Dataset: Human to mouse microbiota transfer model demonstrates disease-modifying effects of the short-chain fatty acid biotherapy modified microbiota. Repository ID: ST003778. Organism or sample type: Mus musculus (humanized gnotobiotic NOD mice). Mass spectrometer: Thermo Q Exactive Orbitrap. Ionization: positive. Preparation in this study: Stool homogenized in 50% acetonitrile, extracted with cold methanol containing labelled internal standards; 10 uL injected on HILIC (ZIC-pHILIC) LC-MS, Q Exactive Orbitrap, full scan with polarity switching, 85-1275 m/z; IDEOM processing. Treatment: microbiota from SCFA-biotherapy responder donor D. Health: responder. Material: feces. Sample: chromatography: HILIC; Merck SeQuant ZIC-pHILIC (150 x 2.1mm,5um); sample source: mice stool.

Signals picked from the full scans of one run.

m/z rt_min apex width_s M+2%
253.118 10.47 2.8e6 25 -
157.061 10.47 2.2e6 19 -
335.147 10.47 1.8e6 28 -
336.155 10.47 1.3e6 19 -
398.204 10.49 5.5e6 19 -
155.045 10.49 2.4e6 14 -
197.093 10.49 2.2e6 28 -
236.150 10.49 2.1e6 25 -
343.199 10.49 2.1e6 21 -
468.254 10.49 1.9e6 12 -
337.187 10.49 1.8e6 13 -
188.081 10.49 1.1e6 8 -
292.166 10.49 1.1e6 23 -
132.092 10.50 1.5e6 13 -
486.304 10.52 1.3e6 14 -
215.139 10.52 1.2e6 21 -
165.103 10.53 2.6e6 16 -
344.146 10.53 2.4e6 22 -
273.117 10.53 1.9e6 19 -
152.071 10.53 1.9e6 27 -
289.118 10.53 1.9e6 9 -
223.108 10.53 1.8e6 47 -
388.148 10.53 1.8e6 10 -
321.107 10.53 1.4e6 23 -
346.163 10.53 1.3e6 27 -
162.113 10.55 5.8e6 21 -
321.145 10.55 4.3e6 15 -
456.208 10.55 3.6e6 14 -
341.171 10.55 3.3e6 10 -
260.161 10.55 2.9e6 15 -
188.104 10.55 2.5e6 29 -
204.012 10.55 2.4e6 7 -
326.183 10.55 1.8e6 18 -
142.086 10.55 1.5e6 21 -
188.129 10.55 1.5e6 36 -
245.113 10.57 4.0e6 51 -
236.103 10.57 1.9e6 20 -
374.217 10.57 1.4e6 16 -
132.119 10.57 1.2e6 15 -
325.176 10.58 2.7e6 21 -
